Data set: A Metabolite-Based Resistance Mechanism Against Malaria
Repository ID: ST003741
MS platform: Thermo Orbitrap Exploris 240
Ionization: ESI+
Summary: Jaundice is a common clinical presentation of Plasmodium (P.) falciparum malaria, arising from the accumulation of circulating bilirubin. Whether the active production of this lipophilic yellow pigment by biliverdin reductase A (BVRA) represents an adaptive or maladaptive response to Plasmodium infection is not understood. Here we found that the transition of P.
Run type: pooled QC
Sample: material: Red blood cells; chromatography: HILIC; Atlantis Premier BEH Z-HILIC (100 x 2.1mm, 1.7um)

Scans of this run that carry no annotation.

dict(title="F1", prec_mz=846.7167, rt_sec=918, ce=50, moz=np.array([2321.7788, 947.5414, 879.3997]), intensity=np.array([100, 83, 79]))

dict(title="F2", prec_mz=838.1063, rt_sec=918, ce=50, moz=np.array([539.9449, 377.3059, 144.9890, 110.0712]), intensity=np.array([62, 54, 52, 100]))

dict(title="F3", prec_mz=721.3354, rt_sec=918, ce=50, moz=np.array([534.9049]), intensity=np.array([100]))

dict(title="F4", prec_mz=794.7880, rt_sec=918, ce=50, moz=np.array([695.4219, 661.2345, 549.3438, 442.4299, 110.0717]), intensity=np.array([80, 81, 76, 84, 100]))

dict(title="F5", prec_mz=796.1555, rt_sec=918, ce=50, moz=np.array([767.4489, 607.3854, 400.2664]), intensity=np.array([99, 90, 100]))

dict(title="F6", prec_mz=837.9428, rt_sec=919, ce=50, moz=np.array([498.0662, 438.2976, 230.1108, 110.0713]), intensity=np.array([40, 39, 49, 100]))

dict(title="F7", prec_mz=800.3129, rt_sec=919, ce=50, moz=np.array([556.5678, 451.8386, 433.1572]), intensity=np.array([95, 96, 100]))

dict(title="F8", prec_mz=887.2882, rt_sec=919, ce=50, moz=np.array([129.1028, 120.0809, 110.0715, 99.9309]), intensity=np.array([37, 37, 100, 22]))

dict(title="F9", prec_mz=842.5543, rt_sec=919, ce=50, moz=np.array([767.4424, 654.3661, 497.1918]), intensity=np.array([100, 65, 64]))

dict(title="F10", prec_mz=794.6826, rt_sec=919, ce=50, moz=np.array([779.1500, 735.1415, 620.4254, 605.8032, 601.7780, 597.4833, 573.2742, 478.5451, 462.8481, 430.0975]), intensity=np.array([76, 84, 78, 100, 73, 76, 76, 73, 84, 83]))

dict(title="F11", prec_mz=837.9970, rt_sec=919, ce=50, moz=np.array([278.1568, 228.4210, 199.9493, 110.0715]), intensity=np.array([83, 100, 71, 95]))

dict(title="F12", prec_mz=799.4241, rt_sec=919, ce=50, moz=np.array([767.4529, 477.8551]), intensity=np.array([100, 69]))

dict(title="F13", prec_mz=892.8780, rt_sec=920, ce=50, moz=np.array([4188.2456, 3632.8062, 1054.5985, 1002.5225, 892.7781, 892.2977]), intensity=np.array([79, 78, 100, 71, 82, 81]))

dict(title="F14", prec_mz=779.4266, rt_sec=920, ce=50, moz=np.array([511.2918, 473.6577]), intensity=np.array([78, 100]))

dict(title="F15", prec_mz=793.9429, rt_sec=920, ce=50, moz=np.array([346.3920, 205.8171, 156.8128]), intensity=np.array([92, 89, 100]))

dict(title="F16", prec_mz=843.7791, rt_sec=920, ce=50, moz=np.array([654.3560, 441.1962]), intensity=np.array([100, 68]))

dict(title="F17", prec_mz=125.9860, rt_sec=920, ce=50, moz=np.array([108.0443, 86.8891, 84.9597]), intensity=np.array([100, 42, 48]))

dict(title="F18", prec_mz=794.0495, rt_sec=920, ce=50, moz=np.array([748.1140, 223.0700, 220.9228, 196.1823, 117.9199, 110.0716]), intensity=np.array([82, 85, 83, 80, 89, 100]))

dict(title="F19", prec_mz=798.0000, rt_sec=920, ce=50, moz=np.array([765.7770]), intensity=np.array([100]))

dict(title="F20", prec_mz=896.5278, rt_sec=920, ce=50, moz=np.array([894.4604, 767.4371, 759.6687, 719.4052, 694.3589, 689.9225, 666.7990, 654.3587]), intensity=np.array([80, 97, 86, 85, 85, 80, 84, 100]))

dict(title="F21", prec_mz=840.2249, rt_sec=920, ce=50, moz=np.array([840.2349, 749.2198, 725.4579, 660.5432, 576.8940, 569.4482, 530.9224, 491.5211, 468.4157, 430.2802]), intensity=np.array([100, 71, 67, 70, 69, 69, 67, 67, 73, 68]))

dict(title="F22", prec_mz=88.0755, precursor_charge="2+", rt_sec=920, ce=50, moz=np.array([106.7596, 98.1619, 91.4018, 88.0756, 70.0653, 54.8486, 48.8332, 46.1864, 43.0178, 40.8278]), intensity=np.array([11, 14, 11, 100, 43, 9, 11, 10, 15, 10]))

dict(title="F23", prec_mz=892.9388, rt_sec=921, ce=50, moz=np.array([767.4379, 668.1794, 577.8197, 538.2286]), intensity=np.array([100, 69, 69, 80]))

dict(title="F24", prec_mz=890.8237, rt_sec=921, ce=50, moz=np.array([866.5135, 772.4266, 768.4485, 767.4393, 749.4429, 655.3620, 654.3572, 637.3331, 553.3107, 467.1906]), intensity=np.array([38, 39, 44, 99, 43, 40, 100, 41, 51, 40]))

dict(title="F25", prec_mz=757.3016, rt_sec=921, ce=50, moz=np.array([749.6623, 749.4480, 737.4000, 654.3580, 637.3199, 553.3045, 535.8139, 524.2409, 467.1880]), intensity=np.array([57, 50, 46, 100, 54, 61, 39, 51, 67]))

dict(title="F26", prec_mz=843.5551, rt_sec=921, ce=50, moz=np.array([767.4477, 761.4286, 654.3602, 580.3328, 553.3068]), intensity=np.array([100, 34, 51, 34, 46]))

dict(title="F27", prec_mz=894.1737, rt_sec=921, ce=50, moz=np.array([767.4362, 654.3608]), intensity=np.array([100, 84]))

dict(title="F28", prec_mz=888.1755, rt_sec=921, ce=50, moz=np.array([676.8271, 522.2503, 281.7631, 140.0880, 129.1030, 110.0715]), intensity=np.array([30, 27, 25, 24, 45, 100]))

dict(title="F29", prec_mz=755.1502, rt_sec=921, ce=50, moz=np.array([423.9008, 228.4200, 218.2243, 171.2629, 150.4553, 102.2947]), intensity=np.array([63, 100, 66, 63, 65, 70]))

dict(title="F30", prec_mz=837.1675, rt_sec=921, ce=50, moz=np.array([305.7013, 181.8355, 129.1022, 110.0713]), intensity=np.array([21, 22, 24, 100]))

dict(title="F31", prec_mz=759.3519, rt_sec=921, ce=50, moz=np.array([654.3640]), intensity=np.array([100]))

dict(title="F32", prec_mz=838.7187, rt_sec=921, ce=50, moz=np.array([129.1021, 120.0806, 110.0713, 95.9481]), intensity=np.array([52, 49, 100, 29]))

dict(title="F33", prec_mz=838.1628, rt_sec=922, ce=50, moz=np.array([787.0895, 608.5552, 570.4730, 316.3882, 289.8058, 120.0812, 110.0718]), intensity=np.array([56, 52, 55, 48, 60, 64, 100]))

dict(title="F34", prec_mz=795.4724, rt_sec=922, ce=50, moz=np.array([723.7161, 427.3282, 355.7216, 300.0330, 211.0503, 110.0716, 84.0806]), intensity=np.array([42, 32, 31, 32, 29, 78, 100]))

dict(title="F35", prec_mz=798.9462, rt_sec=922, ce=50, moz=np.array([799.5413, 797.6410]), intensity=np.array([78, 100]))

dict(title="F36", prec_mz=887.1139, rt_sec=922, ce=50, moz=np.array([503.0699, 486.6311, 436.8038, 424.9935]), intensity=np.array([89, 83, 92, 100]))

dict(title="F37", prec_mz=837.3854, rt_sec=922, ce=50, moz=np.array([582.7747, 209.6444, 125.9210, 110.0716, 94.2300]), intensity=np.array([32, 33, 31, 100, 42]))

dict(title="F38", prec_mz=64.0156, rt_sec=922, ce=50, moz=np.array([56.5094, 45.1812]), intensity=np.array([100, 88]))

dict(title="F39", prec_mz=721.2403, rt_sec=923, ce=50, moz=np.array([545.4424]), intensity=np.array([100]))

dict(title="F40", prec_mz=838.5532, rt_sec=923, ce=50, moz=np.array([633.9420, 479.0055, 129.1029, 120.0815, 110.0715]), intensity=np.array([48, 36, 52, 48, 100]))

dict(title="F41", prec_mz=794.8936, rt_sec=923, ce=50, moz=np.array([399.3573, 228.9554, 139.1278, 110.0716, 97.1118]), intensity=np.array([77, 65, 69, 100, 60]))

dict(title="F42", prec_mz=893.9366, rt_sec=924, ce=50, moz=np.array([890.8322, 866.5188, 767.4247, 654.3607, 570.8185, 553.3115]), intensity=np.array([90, 67, 93, 100, 62, 69]))

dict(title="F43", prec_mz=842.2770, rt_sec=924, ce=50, moz=np.array([767.4390, 582.3169]), intensity=np.array([100, 53]))

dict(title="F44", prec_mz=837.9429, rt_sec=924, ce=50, moz=np.array([346.6595, 233.5305, 228.4213, 148.5861, 110.0713]), intensity=np.array([57, 56, 86, 55, 100]))

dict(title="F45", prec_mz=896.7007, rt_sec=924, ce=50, moz=np.array([866.5127, 775.4600, 654.3605, 489.9763]), intensity=np.array([74, 73, 100, 54]))

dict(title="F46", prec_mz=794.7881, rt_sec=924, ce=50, moz=np.array([510.6125, 342.4883, 110.0711, 104.3345, 94.1771]), intensity=np.array([43, 50, 100, 49, 48]))

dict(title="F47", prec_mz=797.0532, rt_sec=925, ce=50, moz=np.array([772.4219, 768.4434, 767.4449, 693.3911, 655.3685, 654.3555, 637.3422, 553.3094, 538.2297, 467.1873]), intensity=np.array([35, 32, 100, 34, 39, 95, 39, 58, 39, 36]))

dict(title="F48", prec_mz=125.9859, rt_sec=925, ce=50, moz=np.array([120.1675, 108.0447, 84.9596]), intensity=np.array([48, 100, 73]))

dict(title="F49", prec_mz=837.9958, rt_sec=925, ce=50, moz=np.array([268.8224, 208.2682, 110.0716]), intensity=np.array([44, 49, 100]))

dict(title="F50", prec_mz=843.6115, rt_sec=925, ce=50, moz=np.array([836.9214, 767.4393, 654.3558]), intensity=np.array([59, 75, 100]))

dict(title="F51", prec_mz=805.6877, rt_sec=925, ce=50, moz=np.array([5018.8618, 4067.6116, 2726.6709, 1164.7229, 1123.3789, 979.9238, 862.8056]), intensity=np.array([94, 100, 98, 91, 98, 88, 87]))

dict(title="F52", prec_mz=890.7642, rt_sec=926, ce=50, moz=np.array([866.4965, 820.4858, 768.4467, 767.4407, 749.4424, 655.3593, 654.3549, 637.3331, 553.3064, 467.1876]), intensity=np.array([57, 48, 39, 99, 38, 36, 100, 38, 55, 36]))

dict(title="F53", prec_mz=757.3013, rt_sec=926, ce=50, moz=np.array([750.4346, 693.3859, 654.3594, 636.8434, 588.3203, 553.3133, 524.2494, 467.1906, 433.2305]), intensity=np.array([38, 46, 100, 36, 29, 33, 32, 42, 30]))

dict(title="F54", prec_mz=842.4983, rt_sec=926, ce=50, moz=np.array([654.3624, 413.8117]), intensity=np.array([100, 86]))

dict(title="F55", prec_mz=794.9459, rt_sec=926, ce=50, moz=np.array([228.4272, 227.0669, 162.6507, 110.0712, 108.2933, 94.4068, 84.0807]), intensity=np.array([68, 49, 54, 100, 52, 50, 83]))

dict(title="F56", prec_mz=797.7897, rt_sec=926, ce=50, moz=np.array([772.4249, 768.4440, 767.4384, 672.8666, 667.3656, 656.3551, 654.3545, 649.3531, 637.3378, 538.2268]), intensity=np.array([66, 74, 100, 39, 60, 56, 79, 43, 50, 54]))

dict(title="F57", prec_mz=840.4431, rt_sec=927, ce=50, moz=np.array([821.4849, 772.4243, 769.3867, 768.4376, 767.4493, 654.3627, 592.8503, 463.8084]), intensity=np.array([33, 62, 31, 36, 100, 66, 31, 29]))

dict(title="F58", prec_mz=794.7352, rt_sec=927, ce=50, moz=np.array([439.7010, 396.6529, 314.1155, 168.0128, 110.0712, 94.0721]), intensity=np.array([50, 52, 50, 53, 100, 48]))

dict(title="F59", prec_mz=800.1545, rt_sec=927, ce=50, moz=np.array([3449.0525, 800.0604]), intensity=np.array([86, 100]))

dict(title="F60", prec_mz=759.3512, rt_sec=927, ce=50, moz=np.array([636.9677, 571.1609]), intensity=np.array([100, 82]))
